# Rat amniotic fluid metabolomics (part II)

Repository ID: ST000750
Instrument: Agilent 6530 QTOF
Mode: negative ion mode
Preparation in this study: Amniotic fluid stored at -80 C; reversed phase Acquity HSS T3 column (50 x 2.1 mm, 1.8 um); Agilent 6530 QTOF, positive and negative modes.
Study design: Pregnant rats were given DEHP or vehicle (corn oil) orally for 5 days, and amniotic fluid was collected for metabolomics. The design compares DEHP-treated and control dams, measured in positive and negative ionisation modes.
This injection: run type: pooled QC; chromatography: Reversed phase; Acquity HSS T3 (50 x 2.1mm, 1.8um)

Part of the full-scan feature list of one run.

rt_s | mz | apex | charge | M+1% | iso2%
1361 | 395.222 | 1.4e4 | 1 | 27 | -
1361 | 303.234 | 1.9e6 | 1 | 23 | 3
1361 | 339.210 | 1.3e5 | 1 | 22 | 33
1361 | 371.222 | 5.4e4 | 1 | 22 | -
1361 | 635.512 | 3.5e4 | 1 | 46 | -
1361 | 363.209 | 3.1e4 | 1 | 23 | 31
1361 | 511.399 | 2.3e4 | 1 | 33 | -
1361 | 666.396 | 2.2e4 | - | - | -
1361 | 403.158 | 1.8e4 | 1 | 37 | -
1361 | 667.409 | 1.6e4 | 1 | 32 | 9
1361 | 422.134 | 1.4e4 | 1 | 36 | -
1361 | 361.193 | 1.1e4 | 1 | 25 | -
1362 | 391.272 | 9.9e4 | - | - | -
1362 | 443.317 | 4.6e4 | 1 | 28 | -
1362 | 605.454 | 3.4e4 | 1 | 39 | 29
1362 | 419.317 | 3.4e4 | 1 | 27 | -
1362 | 393.267 | 3.0e4 | - | - | -
1362 | 802.597 | 2.8e4 | 1 | 48 | 14
1362 | 535.400 | 1.9e4 | 1 | 33 | -
1362 | 401.291 | 1.7e4 | 1 | 24 | -
1362 | 466.361 | 1.4e4 | - | - | -
1362 | 453.357 | 1.1e4 | 1 | 33 | -
1362 | 279.233 | 2.9e6 | 1 | 21 | 2
1362 | 315.210 | 1.4e5 | 1 | 18 | 32
1362 | 311.169 | 1.1e5 | 1 | 20 | 7
1362 | 379.158 | 8.0e4 | 1 | 34 | 8
1362 | 398.133 | 7.7e4 | 1 | 31 | 38
1362 | 347.220 | 6.9e4 | 1 | 21 | 3
1362 | 116.929 | 6.2e4 | - | - | -
1362 | 611.506 | 5.4e4 | 1 | 44 | 21
1362 | 642.396 | 4.4e4 | - | - | -
1362 | 581.454 | 4.2e4 | 1 | 38 | 12
1362 | 325.238 | 4.0e4 | 1 | 22 | -
1362 | 625.523 | 3.2e4 | 1 | 49 | 16
1362 | 643.412 | 3.0e4 | 1 | 35 | 8
1362 | 463.343 | 2.9e4 | 1 | 29 | -
1362 | 559.469 | 2.8e4 | 1 | 40 | -
1362 | 489.358 | 2.2e4 | 1 | 35 | -
1362 | 379.265 | 1.5e4 | - | - | -
1363 | 515.374 | 1.6e4 | 1 | 38 | -
1363 | 337.192 | 1.4e4 | 1 | 22 | -
1365 | 267.233 | 3.7e4 | 1 | 20 | -
1366 | 509.384 | 1.1e4 | 1 | 35 | -
1367 | 329.249 | 1.3e5 | 1 | 22 | 3
1367 | 464.317 | 4.2e4 | - | - | -
1369 | 367.244 | 5.8e4 | 1 | 25 | 47
1369 | 559.398 | 2.6e4 | 1 | 34 | -
1369 | 481.318 | 1.6e4 | 1 | 30 | -
1369 | 445.334 | 3.4e5 | 1 | 30 | -
1369 | 537.418 | 2.6e5 | 1 | 35 | -
1369 | 311.169 | 1.3e5 | 1 | 18 | -
1369 | 355.159 | 7.5e4 | 1 | 35 | -
1369 | 116.929 | 7.1e4 | - | - | -
1369 | 465.358 | 4.3e4 | 1 | 37 | -
1369 | 587.507 | 4.0e4 | 1 | 43 | -
1369 | 595.420 | 2.8e4 | 1 | 27 | 10
1369 | 421.332 | 2.6e4 | 1 | 30 | -
1369 | 299.259 | 2.0e4 | 1 | 21 | -
1369 | 313.188 | 1.9e4 | 1 | 18 | -
1369 | 561.413 | 1.4e4 | 1 | 35 | -
1370 | 255.234 | 2.2e6 | 1 | 19 | 2
1370 | 305.249 | 3.3e5 | 1 | 22 | 3
1370 | 539.432 | 2.3e5 | 1 | 33 | 8
1370 | 301.239 | 1.2e5 | 1 | 19 | -
1370 | 329.249 | 1.2e5 | 1 | 23 | -
1370 | 447.347 | 1.1e5 | 1 | 28 | -
1370 | 374.133 | 8.0e4 | 1 | 29 | 36
1370 | 391.288 | 6.4e4 | 1 | 25 | -
1370 | 511.467 | 6.4e4 | 1 | 34 | -
1370 | 601.523 | 6.2e4 | 1 | 42 | 13
1370 | 517.390 | 6.0e4 | 1 | 35 | -
1370 | 885.551 | 5.4e4 | - | - | -
1370 | 323.221 | 4.8e4 | 1 | 17 | -
1370 | 291.210 | 3.4e4 | 1 | 20 | 40
1370 | 594.399 | 3.3e4 | - | - | -
1370 | 533.453 | 2.9e4 | 1 | 36 | -
1370 | 565.447 | 2.5e4 | 1 | 36 | -
1370 | 433.333 | 2.3e4 | 1 | 30 | -
1370 | 383.257 | 2.2e4 | 1 | 25 | -
1370 | 519.404 | 2.2e4 | - | - | -
1370 | 459.347 | 1.5e4 | - | - | -
1370 | 638.421 | 1.3e4 | - | - | -
1370 | 515.368 | 1.2e4 | 1 | 32 | -
1370 | 467.374 | 1.8e5 | 1 | 30 | -
1370 | 365.226 | 2.1e4 | 1 | 28 | -
1370 | 589.462 | 1.9e4 | 1 | 39 | -
1374 | 591.464 | 1.2e5 | 1 | 38 | -
1374 | 381.258 | 6.2e4 | 1 | 27 | -
1374 | 573.453 | 5.7e4 | 1 | 37 | -
1374 | 411.348 | 2.8e4 | 1 | 30 | -
1374 | 489.358 | 2.0e4 | - | - | -
1374 | 281.249 | 4.7e6 | 1 | 21 | 2
1374 | 317.226 | 1.9e5 | 1 | 19 | 35
1374 | 447.349 | 1.8e5 | 1 | 31 | -
1374 | 311.169 | 1.3e5 | 1 | 19 | 6
1374 | 327.256 | 1.2e5 | 1 | 21 | -
1374 | 381.174 | 1.1e5 | 1 | 34 | 9
1374 | 400.148 | 1.0e5 | 1 | 30 | 36
1374 | 563.504 | 9.6e4 | 1 | 39 | -
1374 | 349.236 | 8.8e4 | 1 | 20 | 3
1374 | 627.540 | 7.7e4 | 1 | 47 | 15
1374 | 116.929 | 7.5e4 | - | - | -
1374 | 585.487 | 6.9e4 | 1 | 40 | -
1374 | 646.428 | 5.1e4 | - | - | -
1374 | 647.444 | 4.0e4 | 1 | 33 | 10
1374 | 423.348 | 3.7e4 | 1 | 30 | 10
1374 | 465.359 | 3.6e4 | 1 | 28 | -
1374 | 491.374 | 3.5e4 | 1 | 32 | -
1374 | 886.555 | 2.9e4 | - | - | -
1374 | 435.348 | 2.5e4 | 1 | 29 | 14
1374 | 339.208 | 2.1e4 | 1 | 20 | 32
1374 | 589.447 | 2.0e4 | 1 | 42 | -
1374 | 690.453 | 1.8e4 | 1 | 56 | -
1374 | 521.420 | 1.7e4 | 1 | 34 | -
1374 | 471.346 | 1.7e4 | 1 | 30 | -
1374 | 883.708 | 1.6e4 | 1 | 64 | -
1374 | 861.550 | 1.5e4 | 1 | 57 | 23
1374 | 454.203 | 1.4e4 | 1 | 34 | 12
1374 | 662.422 | 1.4e4 | 1 | 58 | 22
1374 | 438.140 | 1.4e4 | 1 | 30 | 68
1374 | 653.473 | 1.3e4 | 1 | 41 | -
1374 | 901.680 | 1.2e4 | 1 | 61 | 61
1375 | 393.280 | 3.2e4 | 1 | 25 | -
1375 | 493.389 | 2.8e4 | - | - | -
1376 | 134.894 | 1.3e4 | - | - | -
1377 | 331.265 | 5.6e4 | 1 | 24 | -
1379 | 269.249 | 4.2e4 | 1 | 20 | -
1381 | 307.264 | 6.4e4 | 1 | 21 | 3
1383 | 693.405 | 2.8e4 | 1 | 46 | -
1383 | 433.342 | 1.5e4 | - | - | -
1384 | 425.365 | 1.8e5 | 1 | 26 | 5
1384 | 473.364 | 9.5e4 | 1 | 33 | -
1384 | 461.363 | 8.3e4 | 1 | 31 | -
1384 | 517.390 | 7.8e4 | 1 | 33 | -
1384 | 539.433 | 6.0e4 | 1 | 34 | -
1384 | 535.404 | 3.0e4 | 1 | 35 | -
1384 | 465.360 | 2.6e4 | 1 | 32 | -
1384 | 435.349 | 2.5e4 | 1 | 30 | -
1384 | 467.374 | 2.1e4 | 1 | 28 | -
1384 | 459.350 | 1.7e4 | 1 | 33 | -
1384 | 471.348 | 1.5e4 | 1 | 33 | -
1384 | 515.374 | 1.4e4 | 1 | 39 | -
1384 | 397.367 | 1.4e4 | 1 | 31 | -
1384 | 593.481 | 2.1e6 | 1 | 41 | -
1384 | 449.365 | 3.5e5 | 1 | 29 | -
1384 | 495.407 | 3.5e5 | 1 | 32 | 8
1384 | 519.407 | 2.2e5 | 1 | 33 | -
1384 | 521.422 | 2.1e5 | 1 | 33 | 24
1384 | 575.469 | 2.1e5 | 1 | 37 | -
1384 | 130.944 | 1.8e5 | - | - | -
1384 | 475.380 | 1.7e5 | 1 | 30 | 7
1384 | 573.454 | 1.6e5 | 1 | 37 | -
1384 | 591.465 | 1.6e5 | 1 | 39 | -
1384 | 593.693 | 1.5e5 | - | - | -
1384 | 493.391 | 1.4e5 | 1 | 31 | -
1384 | 447.349 | 9.8e4 | 1 | 29 | -
1384 | 577.483 | 9.5e4 | 1 | 36 | 13
1384 | 311.169 | 7.4e4 | 1 | 21 | 8
1384 | 567.463 | 6.9e4 | 1 | 38 | -
1384 | 571.439 | 5.5e4 | 1 | 38 | -
1384 | 499.380 | 5.1e4 | 1 | 36 | -
1384 | 491.374 | 4.4e4 | 1 | 39 | -
1384 | 295.264 | 4.3e4 | 1 | 21 | -
1384 | 615.461 | 4.0e4 | 1 | 40 | -
1384 | 437.364 | 3.8e4 | 1 | 28 | -
1384 | 589.449 | 3.7e4 | 1 | 41 | -
1384 | 569.476 | 3.6e4 | 1 | 34 | -
1384 | 549.452 | 3.4e4 | 1 | 39 | -
1384 | 551.465 | 2.8e4 | 1 | 31 | 27
1384 | 565.448 | 2.5e4 | 1 | 38 | -
1384 | 537.416 | 1.7e4 | 1 | 36 | -
1384 | 609.473 | 1.6e4 | 1 | 45 | 34
1384 | 445.337 | 1.5e4 | 1 | 35 | -
1384 | 581.475 | 1.2e4 | 1 | 36 | -
1384 | 215.032 | 1.2e4 | - | - | -
1384 | 563.433 | 1.2e4 | 1 | 33 | -
1384 | 543.405 | 1.1e4 | 1 | 42 | -
1385 | 595.495 | 1.3e6 | 1 | 39 | 9
1385 | 100.934 | 1.4e5 | 1 | 11 | 4
1385 | 545.423 | 1.4e5 | 1 | 33 | 26
1385 | 451.378 | 7.2e4 | 1 | 26 | 6
1385 | 501.395 | 6.6e4 | 1 | 33 | -
1385 | 144.923 | 3.0e4 | 1 | 16 | -
1385 | 131.944 | 2.4e4 | - | - | -
1385 | 421.227 | 5.6e4 | 1 | 24 | 8
1385 | 617.477 | 3.0e4 | 1 | 40 | 24
1386 | 695.419 | 2.7e4 | 1 | 49 | 20
1390 | 283.265 | 6.8e5 | 1 | 19 | 2
1390 | 402.164 | 7.1e4 | 1 | 33 | 39
1390 | 383.190 | 6.7e4 | 1 | 37 | 9
1390 | 351.252 | 4.1e4 | 1 | 19 | 4
1390 | 319.241 | 3.4e4 | 1 | 20 | 35
1390 | 650.458 | 3.0e4 | - | - | -
1390 | 651.476 | 2.6e4 | 1 | 36 | 10
1390 | 589.516 | 2.6e4 | 1 | 44 | -
1390 | 329.269 | 2.5e4 | 1 | 23 | -
1390 | 411.384 | 1.3e4 | 1 | 29 | -
1390 | 341.223 | 1.3e4 | 1 | 20 | 34
1390 | 694.484 | 1.2e4 | - | - | -
1393 | 283.109 | 9.3e4 | 1 | 18 | 2
1393 | 818.556 | 6.5e4 | 1 | 47 | 14
1395 | 309.280 | 9.3e4 | 1 | 21 | -
1395 | 311.294 | 1.7e4 | 1 | 22 | -
1396 | 866.556 | 1.9e4 | 1 | 52 | -
1396 | 355.286 | 1.2e4 | 1 | 23 | -
1397 | 842.556 | 3.0e4 | 1 | 52 | -
1400 | 717.519 | 1.3e4 | 1 | 45 | 13
1401 | 868.570 | 1.3e4 | 1 | 52 | -
1402 | 844.570 | 2.0e4 | 1 | 46 | -
1408 | 575.468 | 2.4e4 | 1 | 39 | -
1412 | 846.586 | 5.2e4 | 1 | 47 | 15
1414 | 667.470 | 1.7e4 | 1 | 43 | 39
1414 | 677.498 | 1.3e4 | 1 | 50 | 14
1415 | 311.296 | 2.9e4 | 1 | 22 | -
1415 | 870.586 | 1.4e4 | 1 | 50 | -
1416 | 719.536 | 1.5e5 | 1 | 42 | 10
1416 | 709.505 | 1.9e4 | 1 | 41 | 43
1416 | 787.522 | 1.7e4 | 1 | 48 | 16
1419 | 337.311 | 1.6e4 | 1 | 27 | -
1420 | 577.483 | 1.2e4 | 1 | 40 | 23
1422 | 745.552 | 2.0e5 | 1 | 44 | 11
1422 | 906.618 | 4.8e4 | 1 | 53 | 17
1422 | 735.522 | 2.1e4 | 1 | 47 | 42
1422 | 813.538 | 2.0e4 | 1 | 47 | 15
1422 | 860.609 | 1.1e4 | - | - | -
1423 | 653.501 | 2.5e4 | 1 | 43 | 10
1424 | 643.472 | 1.9e4 | 1 | 41 | 44
1424 | 557.459 | 5.9e4 | 1 | 38 | -
1424 | 760.559 | 1.4e4 | 1 | 48 | 14
1428 | 733.552 | 7.5e4 | 1 | 43 | 13
1428 | 723.523 | 1.1e4 | 1 | 39 | 40
1429 | 679.516 | 1.7e4 | 1 | 44 | 13
1429 | 144.923 | 1.9e4 | - | - | -
1429 | 669.486 | 1.6e4 | 1 | 45 | 46
1429 | 446.377 | 1.5e4 | 1 | 30 | 4
1430 | 422.230 | 1.2e4 | - | - | -
1431 | 798.530 | 1.6e4 | 1 | 48 | 13
1432 | 544.450 | 1.1e4 | 1 | 38 | 42
1433 | 744.564 | 7.1e4 | 1 | 47 | 12
1433 | 734.537 | 5.2e4 | 1 | 44 | 41
1433 | 830.511 | 1.7e4 | 1 | 57 | 28
1434 | 774.530 | 4.1e4 | 1 | 44 | 13
1436 | 421.227 | 5.1e4 | - | - | -
1436 | 174.956 | 1.2e4 | - | - | -
1438 | 824.546 | 2.3e4 | 1 | 51 | 17
1438 | 559.473 | 1.3e4 | 1 | 36 | 10
1439 | 800.546 | 3.2e4 | 1 | 47 | 14
1439 | 570.466 | 1.2e4 | 1 | 41 | 40
1439 | 580.495 | 3.1e4 | 1 | 40 | 9
1440 | 659.514 | 1.8e4 | 1 | 45 | 10
1440 | 815.552 | 1.7e4 | 1 | 51 | -
1440 | 737.537 | 2.0e4 | 1 | 46 | 40
1441 | 747.568 | 3.7e5 | 1 | 45 | 11
1443 | 824.545 | 4.1e4 | 1 | 50 | -
1445 | 800.546 | 3.4e4 | 1 | 44 | 14
1446 | 850.561 | 4.8e4 | 1 | 50 | 14
1446 | 750.532 | 1.7e4 | 1 | 46 | 13
1446 | 491.359 | 1.2e4 | 1 | 45 | 17
1447 | 339.327 | 1.2e4 | 1 | 25 | -
1447 | 788.545 | 1.3e4 | 1 | 50 | -
1448 | 738.510 | 1.6e4 | 1 | 49 | 23
1449 | 826.562 | 1.1e5 | 1 | 49 | 13
1450 | 773.583 | 7.7e4 | 1 | 48 | 13
1451 | 365.343 | 1.8e4 | 1 | 26 | 4
1452 | 144.923 | 1.1e4 | - | - | -
1453 | 776.547 | 8.5e4 | 1 | 45 | 13
1454 | 749.582 | 2.4e4 | 1 | 47 | 13
1456 | 762.511 | 2.2e5 | 1 | 47 | 13
1456 | 850.563 | 1.9e5 | 1 | 53 | 15
1456 | 720.499 | 2.7e4 | 1 | 46 | 13
1456 | 840.533 | 1.2e4 | 1 | 53 | 49
1459 | 816.533 | 1.4e4 | 1 | 51 | 44
1459 | 826.563 | 3.2e5 | 1 | 50 | 13
1460 | 738.511 | 3.0e5 | 1 | 46 | 11
1463 | 714.510 | 1.9e5 | 1 | 43 | 10
1463 | 582.512 | 6.9e4 | 1 | 37 | 8
1464 | 802.564 | 3.9e5 | 1 | 49 | 13
1464 | 746.514 | 3.4e4 | 1 | 49 | -
1464 | 788.525 | 2.8e4 | 1 | 50 | 18
1464 | 722.514 | 1.4e4 | 1 | 46 | 13
1465 | 792.534 | 1.8e4 | 1 | 44 | 43
1467 | 764.525 | 1.1e5 | 1 | 46 | 13
1467 | 852.577 | 1.1e5 | 1 | 53 | 16
1473 | 746.514 | 1.0e6 | 1 | 51 | 13
1473 | 100.934 | 8.3e4 | 1 | 11 | 7
1473 | 421.227 | 3.8e4 | 1 | 21 | 9
1473 | 514.276 | 3.1e4 | 1 | 43 | 13
1473 | 144.923 | 2.7e4 | 1 | 15 | 29
1473 | 473.400 | 2.6e4 | 1 | 36 | 6
1473 | 814.506 | 1.8e4 | 1 | 47 | -
1473 | 740.525 | 2.4e5 | 1 | 45 | 12
1473 | 608.526 | 5.0e4 | 1 | 39 | 10
1473 | 325.184 | 3.0e4 | 1 | 21 | 7
1473 | 818.549 | 1.8e4 | 1 | 46 | 44
1473 | 798.608 | 1.6e4 | 1 | 52 | -
1473 | 931.723 | 1.4e4 | 1 | 61 | 22
1474 | 828.578 | 3.3e5 | 1 | 50 | 14
1474 | 775.597 | 8.7e4 | 1 | 49 | -
1474 | 112.986 | 6.1e4 | 1 | 3 | -
1474 | 885.550 | 4.6e4 | 1 | 54 | 18
1474 | 857.519 | 2.2e4 | 1 | 55 | 20
1474 | 861.550 | 1.6e4 | 1 | 52 | 19
1474 | 734.513 | 1.6e4 | 1 | 44 | -
1475 | 764.525 | 2.5e5 | 1 | 47 | 13
1476 | 722.515 | 2.5e6 | 1 | 48 | 13
1476 | 722.746 | 1.9e5 | - | - | -
1476 | 810.566 | 4.0e4 | 1 | 51 | 14
1476 | 724.753 | 1.9e4 | - | - | -
1476 | 791.515 | 1.8e4 | - | - | -
1476 | 584.526 | 1.5e4 | 1 | 43 | 12
1479 | 772.531 | 8.7e4 | 1 | 49 | 13
1480 | 698.515 | 1.0e5 | 1 | 43 | 11
1480 | 778.562 | 4.2e4 | 1 | 46 | 12
1480 | 786.568 | 3.0e4 | 1 | 48 | -
1482 | 816.575 | 2.5e4 | 1 | 46 | -
1483 | 854.591 | 2.5e4 | 1 | 55 | 19
1484 | 812.582 | 4.7e4 | 1 | 50 | 16
1485 | 801.612 | 1.8e4 | - | - | -
1486 | 748.531 | 5.2e5 | 1 | 46 | 12
1487 | 774.544 | 1.4e4 | 1 | 50 | -
1488 | 716.525 | 7.7e4 | 1 | 43 | 11
1488 | 700.529 | 1.1e4 | 1 | 44 | 11
1488 | 804.578 | 3.1e5 | 1 | 48 | 13
1488 | 766.540 | 2.1e4 | 1 | 48 | -
1489 | 724.530 | 1.3e5 | 1 | 43 | 12
1489 | 794.547 | 1.6e4 | 1 | 52 | 46
1490 | 736.528 | 2.3e4 | 1 | 45 | 14
1492 | 751.547 | 2.0e4 | 1 | 27 | 5
1493 | 790.541 | 8.6e4 | 1 | 47 | 17
1493 | 838.598 | 3.2e4 | 1 | 53 | 17
1493 | 878.593 | 6.1e4 | 1 | 54 | 18
1497 | 736.529 | 2.6e4 | 1 | 47 | 15
1498 | 854.594 | 1.9e5 | 1 | 52 | 15
1499 | 766.542 | 4.6e5 | 1 | 46 | 11
1502 | 742.541 | 3.3e5 | 1 | 46 | 12
1503 | 830.594 | 2.9e5 | 1 | 50 | 13
1504 | 750.545 | 2.2e4 | - | - | -
1504 | 820.564 | 1.5e4 | 1 | 49 | 44
1505 | 610.542 | 1.8e4 | 1 | 37 | 9
1505 | 635.489 | 2.0e4 | 1 | 40 | 11
1506 | 792.556 | 1.6e4 | 1 | 53 | 22
1506 | 898.579 | 1.2e4 | 1 | 54 | 16
1508 | 880.607 | 2.5e4 | 1 | 52 | 19
1509 | 700.528 | 1.8e4 | 1 | 48 | 12
1510 | 217.952 | 1.3e4 | 1 | 20 | 7
1514 | 774.544 | 3.0e4 | 1 | 49 | -
1515 | 675.476 | 1.3e4 | 1 | 45 | 40
1517 | 790.596 | 1.3e4 | 1 | 47 | -
1518 | 924.594 | 1.2e4 | 1 | 51 | 19
1518 | 768.556 | 1.4e4 | 1 | 50 | 14
1519 | 856.609 | 1.1e5 | 1 | 51 | 17
1520 | 661.505 | 1.7e4 | 1 | 43 | 11
1520 | 750.546 | 3.0e5 | 1 | 47 | 13
1522 | 651.476 | 1.4e4 | 1 | 47 | 40
1523 | 803.629 | 2.3e4 | 1 | 54 | 17
1526 | 726.545 | 3.4e4 | 1 | 43 | 11
1528 | 601.461 | 1.3e4 | 1 | 41 | 37
1533 | 840.614 | 2.3e4 | 1 | 55 | 17
1534 | 829.645 | 5.6e4 | 1 | 54 | 16
1536 | 744.556 | 1.5e4 | 1 | 45 | 13
1537 | 832.609 | 9.8e4 | 1 | 50 | 14
1537 | 900.596 | 1.1e4 | 1 | 57 | 20
1538 | 882.624 | 1.2e4 | 1 | 55 | 25
1542 | 855.661 | 1.0e5 | 1 | 53 | 15
1542 | 923.647 | 1.5e4 | 1 | 53 | 18
1546 | 627.475 | 3.3e4 | 1 | 43 | 39
1552 | 858.624 | 1.4e4 | 1 | 57 | 17
1554 | 677.492 | 1.1e4 | 1 | 42 | 41
1556 | 843.660 | 1.4e4 | - | - | -
1562 | 653.492 | 3.6e4 | 1 | 41 | 41
1567 | 843.660 | 2.4e4 | 1 | 71 | -
1580 | 831.660 | 4.0e4 | 1 | 54 | 17
1582 | 654.560 | 1.8e4 | 1 | 42 | 43
1582 | 750.534 | 1.6e4 | 1 | 61 | 21
1587 | 857.677 | 1.1e5 | 1 | 52 | 15
1587 | 847.647 | 1.3e4 | 1 | 52 | 51
1588 | 925.663 | 1.8e4 | 1 | 54 | 19
1590 | 690.605 | 1.7e4 | 1 | 49 | 14
1591 | 680.577 | 2.4e4 | 1 | 46 | 40
1591 | 776.551 | 1.5e4 | 1 | 64 | 23
1594 | 629.493 | 3.0e4 | 1 | 43 | 40
1603 | 857.676 | 4.3e4 | 1 | 52 | 16
1612 | 655.508 | 2.4e4 | 1 | 45 | 41
1651 | 778.566 | 2.1e4 | 1 | 62 | 21
1666 | 859.690 | 1.4e4 | 1 | 57 | 18
1672 | 682.592 | 1.2e4 | 1 | 52 | -
1672 | 778.567 | 2.1e4 | 1 | 59 | 23
